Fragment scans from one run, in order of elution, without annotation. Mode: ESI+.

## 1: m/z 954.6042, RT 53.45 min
341.3519 253
346.0867 184
369.9629 189
411.3321 199
478.2022 156
504.7030 128
532.4573 122
550.3879 238
594.4366 144
608.4720 186
612.6838 373
630.7839 162
639.1113 125
651.7594 137
670.4688 122
704.7792 115
736.5612 133
760.6115 165
761.6427 196
770.6759 99
806.0808 192
835.8685 153
843.9352 136
849.0626 153
854.8744 118
874.7511 105
918.8348 224
936.9301 999

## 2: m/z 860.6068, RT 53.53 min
184.0061 999
478.4205 21
479.4886 16
532.4497 11
550.5375 48
568.5139 11
578.6971 10
602.5411 13
603.5242 14
604.4636 17
653.4994 13
675.6362 58
676.7196 14
677.8160 10
773.5363 11
799.7445 15
800.6754 115
801.6997 96
802.3671 11
842.5562 113

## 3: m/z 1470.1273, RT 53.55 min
734.6091 601
735.6178 999
736.6155 606
737.6095 13
748.6063 80
749.6088 158
750.6530 87
820.9285 16
917.7169 24
918.6819 68
919.7122 38
1410.4219 16
1411.2413 59

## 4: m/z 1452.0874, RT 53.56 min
692.6785 314
703.7343 25
706.8346 69
716.6805 71
717.6711 61
718.7200 999
719.6006 40
720.7416 66
730.7748 31
732.7229 165
734.5707 872
735.2958 223
748.6992 232
749.7407 40
760.7258 411
774.7424 68
788.7909 52
803.7935 30
829.6158 27
852.2919 64
874.1377 40
875.7582 32
901.9757 71
917.9037 94
918.5591 46
943.6720 41
1197.9700 45
1393.1678 138

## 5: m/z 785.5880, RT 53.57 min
184.0376 999
185.0226 74
186.0243 20
504.5278 12
522.4403 15
600.5765 15
601.6002 27
602.6167 50
603.6040 15
725.6329 87
726.5809 452
727.5834 128
742.5251 21
743.6411 16
767.6924 27
768.6899 13

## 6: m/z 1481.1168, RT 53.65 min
718.7303 44
719.6606 49
720.6190 861
721.6160 723
734.6268 455
735.6447 578
736.7487 38
744.7931 49
745.7231 179
746.7677 518
747.7214 425
748.7318 124
749.6889 154
760.7036 945
761.6724 999
762.7463 84
763.6163 51
774.7178 105
775.8123 191
805.8810 32
845.6899 44
903.6173 52
904.8092 93
917.7625 33
943.8651 70
944.8148 57
1422.1526 187
1422.9913 37

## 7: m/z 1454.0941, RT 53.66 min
478.3325 17
693.6720 65
694.7163 26
718.6577 32
719.7079 237
720.6483 999
721.4703 28
734.6425 999
735.7487 117
736.7057 62
748.6272 158
749.6001 49
760.6686 52
762.6152 64
774.8441 17
819.9949 18
843.6652 20
844.9520 11
858.7753 10
903.8433 16
917.7126 86
919.7987 14
1395.2539 93

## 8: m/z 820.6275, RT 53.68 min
184.0192 999
185.1865 13
478.3998 16
508.5003 12
603.7074 13
635.5481 10
637.5651 17
651.5884 615
652.7233 18
677.6976 44
678.6276 59
679.6594 755
680.6865 14
749.6472 24
760.5905 16
761.6174 90
762.7222 389
782.6785 20
802.5533 40
803.7554 11

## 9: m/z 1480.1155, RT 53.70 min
718.6678 84
719.6786 163
720.6322 881
732.7020 16
734.6613 569
735.7394 141
736.6898 44
744.8754 92
745.7714 185
746.7507 520
747.5264 32
748.7478 89
750.7811 22
758.8771 20
759.8643 54
760.6425 999
761.6019 149
762.6436 80
774.6909 142
821.8752 16
917.9059 32
918.8345 24
929.7750 44
943.7914 71
944.8351 42
1167.8237 19
1421.2064 138
1462.4429 21

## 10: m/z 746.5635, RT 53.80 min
184.0254 999
184.9922 65
186.0683 15
386.2577 17
563.5751 14
577.5616 254
605.6001 95
622.6796 34
623.6023 15
686.5699 15
687.6265 26
703.5306 207

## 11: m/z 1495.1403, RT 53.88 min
734.6737 927
735.6660 858
736.6659 22
748.7238 124
749.7103 121
760.6831 999
761.6962 991
762.6904 22
774.6793 128
775.6513 145
819.8234 12
846.8320 13
885.7319 13
917.8110 65
918.8340 59
943.7932 65
944.8076 57
1436.2161 91

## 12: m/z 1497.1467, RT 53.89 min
734.7064 404
735.7174 941
736.7020 999
737.6862 335
748.6559 63
749.7127 131
750.7210 129
751.7144 42
760.6887 441
761.7109 949
762.7164 987
763.7037 510
774.7307 47
775.7427 159
776.7683 126
777.7189 61
821.7292 20
846.8204 21
917.7939 30
918.7906 44
919.7942 58
920.7053 38
943.8417 34
944.9137 46
945.8313 66
946.7966 35
1437.4883 32
1438.2574 130

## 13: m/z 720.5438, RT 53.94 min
170.0074 33
184.0195 301
551.5540 815
552.2382 42
577.6166 91
578.5999 154
579.5986 999

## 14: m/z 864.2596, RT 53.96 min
183.9962 160
185.0448 20
220.9627 13
237.0753 10
266.9879 62
281.0179 160
285.1335 12
341.0676 70
355.0374 999
355.9365 33
371.0674 178
429.0800 231
445.1022 235
503.1067 247
503.7395 13
519.1166 66
577.0631 161
593.2141 42
679.7228 15
782.6196 242
799.1339 23
813.1986 18
815.1130 797
816.2491 10
829.2383 234
845.7432 16
846.7878 14

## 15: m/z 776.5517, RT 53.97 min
184.0480 248
198.0758 14
292.3504 19
361.2968 65
364.3133 203
385.2697 12
386.3808 15
387.3456 388
388.2993 115
389.4080 44
390.3087 999
391.2943 73
392.3005 32
413.3313 107
416.3398 340
478.3844 10
510.3399 16
591.5903 12
635.6288 171
716.5586 34
717.6013 23
718.5873 21
757.8610 15
758.6544 343

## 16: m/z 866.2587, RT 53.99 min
267.0743 64
281.0453 110
282.0609 56
341.0598 63
343.0624 66
355.0573 580
356.0610 318
357.1065 420
371.1738 136
372.1997 64
373.1206 68
429.2076 147
430.3056 63
431.0522 158
445.2921 120
446.1875 67
447.1663 85
503.2015 54
504.2935 106
505.1577 146
521.3148 44
577.2556 46
578.5410 59
579.2397 153
681.6611 46
816.3536 141
817.2534 999
831.3179 323

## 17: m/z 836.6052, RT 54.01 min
184.0206 999
185.0069 112
186.0331 15
651.5858 189
652.5341 13
776.6011 38

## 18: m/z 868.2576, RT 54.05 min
269.1054 93
283.0680 120
343.0363 76
355.0966 304
356.0401 281
357.0372 697
358.0794 245
359.1109 184
371.1153 71
372.1362 84
373.1184 172
374.0740 91
430.0658 63
431.2104 133
432.1845 140
445.4870 67
447.2353 110
505.1848 88
506.2015 92
507.0609 129
521.2368 68
523.1392 67
579.2228 93
683.6543 104
818.0234 192
819.1552 999
819.8623 76
833.1943 441

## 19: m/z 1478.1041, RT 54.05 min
669.0818 31
718.6614 839
719.5980 27
732.7487 163
734.6128 371
735.6694 43
736.8594 28
744.7159 999
745.3173 45
746.0745 19
746.7501 42
748.6097 117
758.7162 198
760.6447 618
761.3988 153
762.7959 36
771.6724 35
774.7065 222
803.8906 49
829.7958 27
917.7985 122
925.8192 46
927.9318 137
943.9117 180
1303.8633 19
1354.6749 39
1419.1693 89
1420.2059 47

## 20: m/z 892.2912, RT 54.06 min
221.2189 15
237.0338 15
251.1296 20
267.0891 81
281.0339 174
341.0924 84
355.0723 999
355.9754 37
371.1117 162
415.1460 19
428.9847 216
429.7349 21
445.1364 169
503.2375 198
504.1742 19
519.2393 95
577.2345 89
590.7004 29
593.1559 37
608.4503 17
636.9194 20
707.7046 32
813.8323 30
815.1078 462
815.7241 18
829.3914 174
832.7990 31
874.6517 18

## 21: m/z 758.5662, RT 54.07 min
184.0409 999
185.0099 28
496.4899 11
573.6353 16
574.5677 64
575.5444 38
577.6975 30
697.6620 56
698.5828 503
699.5499 267
700.1818 11
739.7578 15
740.7650 37

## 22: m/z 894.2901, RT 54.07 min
267.0107 124
281.0009 163
283.0648 70
341.0508 181
355.0646 999
356.0939 578
357.0219 835
371.1298 186
372.4460 85
373.1724 95
429.1312 151
430.1315 114
431.0661 283
445.1453 140
446.1976 93
447.1498 130
503.1687 225
504.1754 83
505.1935 287
577.3633 66
579.1423 134
709.6757 88
782.4515 70
816.4575 165
817.2560 612
831.3571 402
838.5886 69
862.3660 93

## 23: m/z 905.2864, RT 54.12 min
276.7459 186
353.2314 317
469.4327 160
479.4639 192
504.4146 577
505.6007 258
562.4634 152
600.6014 139
610.6830 241
631.8915 179
639.6945 167
651.7451 462
652.7609 312
687.7240 254
704.6902 437
732.7828 158
760.7140 281
776.6562 633
782.8201 402
788.0291 165
844.6323 258
845.6202 476
846.7667 240
868.6949 269
869.6860 411
886.7906 641
887.8580 999
888.7745 394

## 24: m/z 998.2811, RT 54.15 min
221.1033 33
240.9715 20
250.9431 29
265.9031 36
267.0950 24
281.0816 193
341.0847 193
355.1391 467
371.1739 131
415.2147 20
429.1461 612
445.2496 70
503.2270 557
519.3785 57
651.2361 70
723.9691 38
725.3356 26
741.5906 37
742.5020 20
763.8213 29
814.7423 45
888.0588 21
910.1102 23
947.2365 66
961.6936 66
962.6576 396
963.4093 999
964.3203 20

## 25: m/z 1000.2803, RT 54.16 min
265.0396 36
267.0311 29
268.9756 65
281.1154 188
282.0005 40
283.0004 44
299.2465 28
325.1736 54
341.0103 117
355.0497 225
356.0995 102
357.1270 48
371.0707 33
372.1114 47
429.1315 169
430.1811 272
431.1451 214
445.1160 122
447.1724 107
503.1274 306
504.1407 161
505.1682 225
520.1646 39
726.2051 37
743.2916 85
948.5466 49
963.5994 107
965.1292 999

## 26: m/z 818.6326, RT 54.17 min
184.0201 135
633.7952 82
676.6234 13
677.6071 880
678.4601 23
741.3756 10
758.7083 25
759.6183 27
760.6489 999
761.5718 20
800.7552 49

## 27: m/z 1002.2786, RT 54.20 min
281.0455 60
283.0150 74
342.0469 83
343.0859 64
355.0305 121
356.1404 100
357.0901 56
370.9051 47
372.1047 40
373.1564 76
429.1938 50
430.1215 152
431.0923 48
432.1242 86
445.0362 70
446.2195 34
447.3293 130
503.2640 103
504.1816 77
505.2361 115
506.2351 162
521.3635 44
692.7949 82
729.3375 76
942.8729 121
966.4592 463
967.3630 999
984.0083 39

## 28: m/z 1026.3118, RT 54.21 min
223.0282 39
248.9972 30
267.0398 78
281.0554 362
299.0857 17
324.9532 35
341.0294 268
355.0421 560
371.0902 290
415.1283 48
428.2596 30
429.0878 999
430.0038 21
445.1206 218
503.0901 639
504.3830 24
519.2119 97
577.2725 16
651.1553 27
725.1415 63
741.2839 29
793.8344 18
947.2129 50
962.1030 52
963.2667 258
967.7438 19
969.9144 19
1007.9579 24

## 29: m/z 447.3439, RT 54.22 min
99.0901 138
141.0603 614
148.9611 56
289.0780 999
307.1691 308
431.0282 130

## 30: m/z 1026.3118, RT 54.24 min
252.9060 98
264.7445 107
266.9989 294
281.0810 559
283.2592 140
297.0667 127
341.0903 320
343.1251 134
355.0842 348
356.2026 269
357.0948 355
371.0989 283
373.0999 132
429.2178 920
430.1510 333
431.1598 475
445.2145 251
446.0528 134
503.2004 652
504.0707 999
505.1993 711
650.8359 154
651.8038 125
653.3433 130
726.1830 136
743.5353 157
963.5820 104
965.1470 466

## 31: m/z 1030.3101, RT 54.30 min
269.0925 135
281.0705 85
283.1090 69
285.2935 79
327.9108 88
341.0792 114
343.1696 133
355.1761 310
356.4424 81
357.1399 124
372.2672 158
373.1024 157
429.4213 291
430.1539 184
431.1806 560
432.2225 104
433.0748 77
445.1797 95
447.1210 100
492.6887 77
503.2065 179
505.1810 330
506.2858 320
520.1887 77
522.0236 71
729.1963 85
949.8436 89
967.2799 999

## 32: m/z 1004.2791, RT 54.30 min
280.9958 73
282.1087 89
283.0091 72
285.1477 53
343.1383 124
345.1155 49
356.1515 53
357.1782 164
358.1735 85
372.1977 71
374.1061 68
431.2247 228
432.1888 172
433.1791 132
434.2279 44
447.2501 67
449.1777 67
505.3062 88
506.4328 57
507.2017 66
617.4319 43
727.5455 43
968.1389 204
969.2821 999

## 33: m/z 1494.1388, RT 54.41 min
734.5946 921
735.5726 30
748.7350 135
760.6313 999
761.6172 41
774.7515 140
819.7689 11
845.7716 12
917.7219 56
943.7151 77
944.7610 17
1435.1819 56

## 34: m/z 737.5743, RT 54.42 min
98.9836 14
104.1069 14
124.9992 74
126.0028 13
127.0036 18
184.0724 999
185.0761 361
186.0768 280
187.0802 36

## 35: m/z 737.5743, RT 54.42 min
184.0276 999
185.0247 466
186.0510 291
187.0522 51
480.4974 11
497.4259 14
498.4681 11
551.6140 14

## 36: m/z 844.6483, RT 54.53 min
184.0272 179
185.0336 43
478.4460 28
504.4661 21
507.5741 13
524.5368 14
562.2814 12
588.4739 14
590.4241 12
603.8794 27
657.8617 13
658.6469 14
659.7048 445
660.4222 17
661.6521 17
702.3993 14
703.6429 999
704.5613 29
746.6647 16
757.7222 15
784.8491 73
785.7075 151
786.7416 99
792.9481 12
801.5870 14
808.7576 44
810.7234 11
826.6470 180

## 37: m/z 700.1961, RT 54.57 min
207.0208 63
237.0617 999
311.0840 152
337.2667 34
355.0696 61
364.2499 122
385.1058 64
387.1260 19
429.1057 44
575.6523 10
668.3437 11
682.8080 53

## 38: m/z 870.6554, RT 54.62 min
184.0835 136
482.3808 55
504.4429 75
542.4106 54
566.3033 45
572.3838 66
586.0408 145
588.4374 61
627.6968 54
629.4742 85
684.6333 42
685.6188 999
686.6794 44
687.7129 99
729.5894 695
772.7534 68
783.5616 52
810.7051 240
811.6445 580
812.5957 376
814.3231 64
832.6921 54
834.7130 61
835.8346 70
836.8098 44
838.8871 42
852.6837 399
853.7506 78

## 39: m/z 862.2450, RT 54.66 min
183.9897 999
184.9408 51
208.0059 28
223.0293 20
266.9472 57
281.0263 40
297.1349 19
341.0176 116
355.0549 127
371.1146 205
429.1111 99
445.1369 213
447.0898 19
519.2582 39
522.3815 20
548.5142 48
655.7971 34
676.7284 27
677.6395 49
689.1947 18
721.7789 21
760.7292 20
763.6504 21
775.6661 23
801.8352 32
802.7009 160
843.9269 27
844.7013 48

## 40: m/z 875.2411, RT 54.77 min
183.9569 288
184.8677 50
292.1049 115
504.2043 52
590.3024 61
619.4107 49
639.8113 56
689.7488 238
690.7273 144
691.6128 236
692.5709 98
728.5647 55
733.5598 91
747.5850 80
775.6600 50
786.6368 82
812.1349 64
814.6475 194
815.5927 999
816.6583 588
829.8503 71
839.0632 89
839.6881 87
840.7928 79
841.6376 57
842.7358 50
856.6284 608
857.7092 483

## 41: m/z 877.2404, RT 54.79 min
184.1556 183
300.0334 593
476.3891 190
478.4828 863
479.4886 174
504.4796 711
505.5218 423
506.6135 139
560.3876 583
577.5527 176
578.5079 205
622.6227 135
660.5972 190
673.7819 135
692.6091 200
735.6707 138
736.6742 173
758.6626 161
760.5583 527
777.7899 145
778.7560 220
816.4420 481
817.6190 957
818.5626 393
841.6990 222
858.7583 999
859.7570 793
860.6914 191

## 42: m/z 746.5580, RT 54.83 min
184.0071 300
184.9800 18
577.5720 60
603.5905 86
604.5886 142
605.5669 999
606.2684 31
703.4987 39
728.6244 26

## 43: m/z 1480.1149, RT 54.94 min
496.5436 36
706.6194 65
718.6799 54
720.0910 101
720.7151 607
727.8661 42
731.6816 46
732.6926 855
734.7560 977
735.6438 505
736.6676 74
745.9573 368
746.7373 999
747.9045 85
748.6454 938
749.8401 111
760.6822 827
761.8220 138
762.6841 175
774.8231 134
787.8976 39
915.8674 65
917.7786 271
918.8730 695
929.6956 111
931.9180 84
1297.2482 49
1421.3685 247

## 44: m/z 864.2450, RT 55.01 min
184.0237 999
185.0078 145
262.0427 89
283.2133 53
341.1952 73
355.0756 186
357.1733 80
371.1933 98
372.2284 75
373.1093 52
429.2639 47
431.1944 64
445.2031 117
446.3008 81
447.1926 49
503.1648 45
548.5573 57
577.3767 90
604.4753 54
656.8386 33
678.8234 97
679.6906 172
761.7158 34
777.6920 38
782.7566 406
815.3765 76
829.4037 70
846.8287 56

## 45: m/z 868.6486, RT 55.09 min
184.1285 47
284.2385 25
292.1857 22
502.2997 105
506.5052 76
516.7820 25
530.4749 30
554.3061 33
575.2517 24
584.3695 164
588.5037 26
603.8085 42
683.1067 82
683.7859 999
694.7134 29
695.6718 28
756.7635 21
758.6919 22
795.8821 23
808.8105 191
809.6324 272
810.7163 476
822.6613 37
825.8916 36
830.2283 22
832.7412 46
850.6488 252
851.7405 31

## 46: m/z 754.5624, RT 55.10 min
124.1518 41
146.9811 645
150.1947 47
177.8671 51
184.0718 177
187.9995 57
203.1161 48
233.0626 47
364.2586 113
365.2650 164
389.3039 462
390.3066 999
391.3100 706
408.8176 51
549.4837 270
571.4679 740
571.5475 41
660.9615 54
692.2621 44
695.4503 388
715.4587 52
736.5557 48

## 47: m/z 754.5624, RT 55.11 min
267.2446 30
268.3365 11
364.2664 742
365.2548 999
366.2417 472
389.3349 240
390.3032 477
391.3071 405
392.4019 13
549.5328 10
571.5099 77
613.0780 12
613.6924 131
694.6335 17
695.5099 619
736.5624 464
737.2844 19

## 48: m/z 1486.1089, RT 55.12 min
577.7051 52
627.3738 64
726.6443 44
735.7500 258
736.6790 999
737.7245 495
738.8261 63
739.9725 72
748.7288 186
749.8079 480
750.7244 819
751.7154 777
752.7069 224
753.6781 90
764.6745 50
765.7283 178
782.7280 32
786.7722 121
917.7729 59
920.1478 27
920.8900 172
932.7551 58
934.7999 31
1228.6960 138
1412.2729 147
1427.1902 58
1468.3616 171

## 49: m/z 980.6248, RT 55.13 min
281.0768 229
324.9765 191
341.0593 575
355.1050 147
372.2197 175
429.2093 532
503.1525 999
558.9401 412
577.3199 139
627.5227 291
630.6681 154
656.6785 152
724.4164 201
743.6215 135
783.9154 286
794.8414 130
810.7595 255
811.6088 167
840.5540 152
841.7787 124
859.8734 126
862.6183 127
878.9150 129
892.7899 205
921.6838 338
945.0123 227
962.7070 830
963.6837 140

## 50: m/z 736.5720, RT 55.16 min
124.9993 31
184.0724 999
185.0761 246
186.0768 109
266.2827 12
267.2863 11

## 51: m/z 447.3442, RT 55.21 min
85.1038 147
99.0883 140
141.0544 666
148.9310 61
167.0422 11
289.0927 999
307.1615 341
431.1589 24

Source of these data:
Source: Mus musculus
Acquired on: LTQ Orbitrap Velos Pro
Preparation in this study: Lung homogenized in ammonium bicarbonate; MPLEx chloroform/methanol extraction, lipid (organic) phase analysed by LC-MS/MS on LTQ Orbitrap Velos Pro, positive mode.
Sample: time: 7 days; method: lipidomics LC-MS/MS positive mode, LTQ Orbitrap Velos Pro; material: lung
Project: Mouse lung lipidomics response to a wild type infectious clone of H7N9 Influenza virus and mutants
